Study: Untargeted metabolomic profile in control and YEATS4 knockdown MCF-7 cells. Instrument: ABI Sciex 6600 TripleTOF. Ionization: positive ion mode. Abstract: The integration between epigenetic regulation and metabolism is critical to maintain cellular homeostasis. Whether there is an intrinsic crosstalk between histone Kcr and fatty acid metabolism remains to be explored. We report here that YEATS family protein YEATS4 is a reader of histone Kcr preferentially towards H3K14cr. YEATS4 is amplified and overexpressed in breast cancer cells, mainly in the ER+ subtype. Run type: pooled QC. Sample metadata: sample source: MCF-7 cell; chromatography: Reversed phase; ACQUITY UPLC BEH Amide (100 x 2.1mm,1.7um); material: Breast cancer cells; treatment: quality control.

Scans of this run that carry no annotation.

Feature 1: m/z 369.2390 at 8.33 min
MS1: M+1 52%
strong (>30%): 175.123 112.051 184.078 186.085 70.059 84.084 98.061 120.040 122.083 130.103 140.067 185.082 192.088 250.068

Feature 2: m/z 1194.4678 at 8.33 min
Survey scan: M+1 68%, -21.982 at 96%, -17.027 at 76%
strong (>30%): 1194.484 1032.396 1176.489
medium (5-30%): 163.063 184.072 222.101 325.127 384.156 546.230 690.276 870.357 1014.381 60.917 93.064

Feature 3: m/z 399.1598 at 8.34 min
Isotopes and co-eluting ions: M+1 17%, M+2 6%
strong (>30%): 250.103 136.066 97.031 102.058
medium (5-30%): 298.105
weak (<5%): 56.051 145.037 74.061 61.012

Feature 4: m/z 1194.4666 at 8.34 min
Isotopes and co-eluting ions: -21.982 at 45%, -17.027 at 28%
strong (>30%): 1194.469 1176.455 1032.401
medium (5-30%): 250.108 870.345 1014.408 708.289 136.066 204.093 222.112 366.159 384.172 546.230 97.031

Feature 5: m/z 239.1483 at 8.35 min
strong (>30%): 98.978
medium (5-30%): 126.062 136.965 151.090 177.124 178.109 225.906 153.945 156.954 159.093 162.167 163.045 165.061 166.159

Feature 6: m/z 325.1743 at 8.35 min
strong (>30%): 79.985 97.031 128.074 82.066 100.077 149.072 163.115 46.066 48.901 56.050 72.082 73.894 102.063 114.095

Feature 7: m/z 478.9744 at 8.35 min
strong (>30%): 283.042 307.140 47.925 54.083 72.083 76.073 86.099 129.103 157.840 170.897 185.178 226.164 260.137 312.076

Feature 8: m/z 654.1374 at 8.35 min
strong (>30%): 508.026 104.112 147.121 158.128 308.114 348.103 358.234 393.834 459.210 462.000 493.400 500.144 526.549 535.474

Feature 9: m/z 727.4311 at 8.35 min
strong (>30%): 70.066 86.098 223.160
medium (5-30%): 180.126 183.173 183.977 184.885 195.808 219.101 241.058 241.831 257.070 259.210 260.139

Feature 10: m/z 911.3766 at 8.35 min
strong (>30%): 86.098 204.094 222.103 261.976 306.884 366.153 455.381 528.207 690.261 715.131 727.917 893.368 239.727 247.832

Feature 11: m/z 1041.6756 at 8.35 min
strong (>30%): 1041.687 455.199 840.096 911.518
medium (5-30%): 193.807 198.906 201.992 209.250 219.993 235.861 265.901 266.706 289.895 291.042

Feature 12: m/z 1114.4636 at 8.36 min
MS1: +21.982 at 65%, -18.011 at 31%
strong (>30%): 893.385 366.161 587.265 749.309 213.129 528.201 569.239 571.821 731.291 862.947 911.352 952.385 1096.484
medium (5-30%): 193.145
